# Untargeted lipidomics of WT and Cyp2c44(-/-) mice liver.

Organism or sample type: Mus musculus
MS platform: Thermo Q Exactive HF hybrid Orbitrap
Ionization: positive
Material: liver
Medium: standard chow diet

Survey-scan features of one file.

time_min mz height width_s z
8.52 763.765 2.0e6 5 -
8.52 758.165 1.8e6 5 1
8.52 759.960 1.3e6 5 -
8.52 754.422 1.1e6 5 -
8.52 764.777 1.0e6 7 -
8.54 1566.143 7.8e6 4 1
8.54 818.606 3.1e6 9 1
8.54 627.534 1.7e6 6 1
8.55 1498.082 7.7e6 3 1
8.55 1530.046 4.2e6 4 1
8.55 1555.149 3.7e6 5 1
8.55 1504.033 3.0e6 3 -
8.55 887.565 1.7e6 6 1
8.55 729.590 1.5e6 5 -
8.57 632.525 8.0e6 9 1
8.57 1506.043 3.6e6 3 1
8.57 744.555 2.4e6 3 1
8.57 1480.030 2.0e6 2 1
8.57 1530.145 1.4e6 5 1
8.57 1536.098 1.3e6 3 -
8.58 1574.112 7.4e6 3 1
8.58 752.609 3.0e6 4 -
8.59 720.554 9.0e6 5 1
8.59 778.539 6.9e6 4 1
8.59 1587.202 6.1e6 4 1
8.59 600.498 5.5e6 6 1
8.59 1580.160 5.4e6 4 1
8.59 820.623 3.8e6 6 1
8.59 774.544 2.7e6 5 1
8.59 840.648 2.6e6 5 -
8.59 880.591 2.2e6 4 1
8.59 841.662 1.3e6 5 -
8.59 1585.132 1.2e6 4 -
8.61 208.653 8.9e6 5 2
8.61 208.897 6.1e6 5 -
8.61 208.903 4.4e6 5 -
8.61 828.669 3.9e6 4 -
8.61 580.602 1.0e6 5 -
8.61 1464.041 9.3e5 4 -
8.63 203.179 6.5e6 4 1
8.63 285.221 4.9e6 4 1
8.63 708.557 2.4e6 4 1
8.63 300.992 2.3e6 5 -
8.63 550.627 1.6e6 4 -
8.64 267.210 6.8e6 4 1
8.64 1432.034 5.7e6 4 1
8.64 788.545 4.8e6 4 1
8.64 692.559 4.7e6 4 -
8.64 1458.050 4.6e6 4 1
8.64 718.573 4.2e6 4 1
8.64 862.629 4.1e6 7 1
8.64 806.570 3.9e6 4 -
8.64 1482.048 3.6e6 4 1
8.64 1488.097 3.2e6 4 -
8.64 606.509 3.0e6 4 -
8.64 567.476 2.6e6 4 1
8.64 539.445 2.4e6 4 -
8.64 806.608 2.3e6 4 -
8.64 369.351 2.2e6 6 1
8.64 1508.064 1.8e6 4 1
8.64 1514.113 1.4e6 2 1
8.64 1466.052 9.2e5 4 -
8.64 549.465 9.0e5 4 -
8.65 768.552 9.6e6 4 1
8.65 906.608 9.2e6 3 1
8.65 1582.174 8.4e6 3 1
8.65 524.502 4.1e6 3 -
8.65 776.559 2.7e6 3 1
8.65 1568.157 2.0e6 3 -
8.65 644.525 1.8e6 2 -
8.65 337.273 1.6e6 4 -
8.65 780.550 1.4e6 8 -
8.67 202.646 9.1e6 4 2
8.67 202.652 7.5e6 4 2
8.67 754.539 5.0e6 4 1
8.67 202.897 4.9e6 4 -
8.67 202.903 3.7e6 4 -
8.67 1560.132 3.6e6 3 1
8.68 1564.126 2.0e6 3 -
8.68 818.569 1.9e6 4 1
8.68 1537.127 1.1e6 3 -
8.70 724.529 8.9e6 4 1
8.70 1596.189 4.4e6 7 1
8.70 723.512 1.9e6 4 -
8.70 755.400 1.5e6 6 -
8.70 765.827 1.3e6 6 -
8.70 1510.115 1.3e6 4 1
8.70 1486.109 1.1e6 4 -
8.71 300.989 2.2e6 7 -
8.71 582.509 2.0e6 6 1
8.71 1397.012 2.0e6 4 -
8.71 818.606 1.7e6 5 -
8.73 1584.094 7.0e6 5 1
8.73 1468.129 4.0e6 4 1
8.73 1449.045 1.8e6 6 1
8.77 730.539 1.8e6 4 1
8.78 820.621 8.7e6 5 1
8.78 1560.094 4.2e6 4 1
8.78 1529.129 2.0e6 7 -
8.78 1403.103 1.4e6 4 -
8.78 726.545 1.1e6 9 -
8.78 787.212 9.7e5 6 2
8.80 1598.205 5.3e6 4 1
8.80 520.508 3.9e6 5 1
8.80 734.615 2.6e6 4 -
8.80 1499.151 2.0e6 7 1
8.80 257.226 1.0e6 5 -
8.82 757.623 7.9e6 6 1
8.82 608.524 5.7e6 11 1
8.82 203.150 3.5e6 5 -
8.82 809.654 2.4e6 6 1
8.82 203.156 2.4e6 5 -
8.82 783.639 2.0e6 7 1
8.82 203.401 1.7e6 5 -
8.82 203.407 1.2e6 4 -
8.82 564.535 1.2e6 4 1
8.82 1592.160 1.2e6 4 -
8.82 710.574 1.1e6 6 1
8.82 1561.195 9.6e5 6 -
8.83 794.607 7.3e6 4 1
8.83 1486.081 4.4e6 4 1
8.83 1542.141 3.8e6 4 1
8.83 790.561 3.1e6 5 1
8.83 1530.138 2.5e6 8 1
8.83 1586.207 1.6e6 4 1
8.83 888.647 1.6e6 4 1
8.83 851.635 9.4e5 9 -
8.84 822.637 8.5e6 5 1
8.84 596.525 8.2e6 4 1
8.84 806.570 7.8e6 7 1
8.84 622.541 6.9e6 5 1
8.84 1568.157 1.7e6 5 1
8.84 692.522 1.1e6 3 -
8.86 1518.143 3.3e6 3 1
8.86 1462.081 3.2e6 3 -
8.86 1492.130 2.5e6 3 -
8.86 1520.094 2.3e6 3 1
8.86 1204.776 1.5e6 4 1
8.86 829.681 1.2e6 4 -
8.86 603.535 1.1e6 4 1
8.86 803.665 1.1e6 4 1
8.86 1551.121 9.6e5 4 1
8.87 804.627 5.9e6 5 1
8.87 795.574 5.8e6 5 -
8.87 1544.160 3.8e6 3 -
8.87 694.562 2.9e6 5 1
8.87 200.150 1.2e6 4 -
8.87 1547.216 9.6e5 3 -
8.89 771.638 9.1e6 5 -
8.89 766.612 6.9e6 4 1
8.89 540.534 6.7e6 4 1
8.89 1522.111 5.0e6 5 1
8.89 1496.100 4.9e6 3 1
8.89 797.657 4.5e6 3 -
8.89 622.650 4.5e6 4 1
8.89 590.514 3.0e6 9 1
8.89 539.445 2.6e6 6 1
8.89 835.606 2.4e6 9 -
8.89 777.649 2.4e6 4 -
8.89 1526.114 2.1e6 4 1
8.89 643.530 2.0e6 4 1
8.89 1465.136 1.8e6 5 -
8.89 850.630 1.6e6 9 -
8.89 890.664 1.5e6 4 1
8.89 1564.136 1.4e6 5 1
8.89 652.662 1.0e6 3 -
8.90 526.518 8.6e6 5 1
8.90 1146.962 5.3e6 3 1
8.90 551.481 4.5e6 5 1
8.90 600.498 3.1e6 5 -
8.90 617.515 2.8e6 3 1
8.90 1208.023 2.4e6 3 -
8.90 203.179 2.4e6 4 -
8.90 808.582 2.3e6 8 -
8.90 1233.034 2.2e6 3 1
8.90 832.664 2.0e6 5 1
8.90 698.572 1.8e6 3 -
8.90 283.205 1.8e6 5 -
8.90 708.579 1.7e6 4 1
8.90 806.650 1.6e6 3 1
8.90 1548.124 1.4e6 3 1
8.90 361.273 1.2e6 3 -
8.90 1571.180 1.1e6 6 -
8.90 576.534 1.1e6 3 -
8.90 1228.870 1.1e6 5 1
8.90 750.733 1.0e6 12 -
8.90 429.372 9.2e5 5 -
8.91 712.589 8.8e6 7 1
8.91 567.477 7.6e6 5 1
8.91 732.556 7.1e6 4 1
8.91 872.653 6.4e6 3 1
8.91 672.557 4.0e6 5 1
8.91 552.534 3.2e6 3 1
8.91 549.465 3.2e6 5 1
8.91 1532.157 2.3e6 5 1
8.91 1346.066 2.1e6 3 -
8.91 1509.200 1.9e6 3 -
8.91 417.336 1.4e6 5 -
8.91 716.597 1.1e6 5 -
8.92 1542.175 4.4e6 2 1
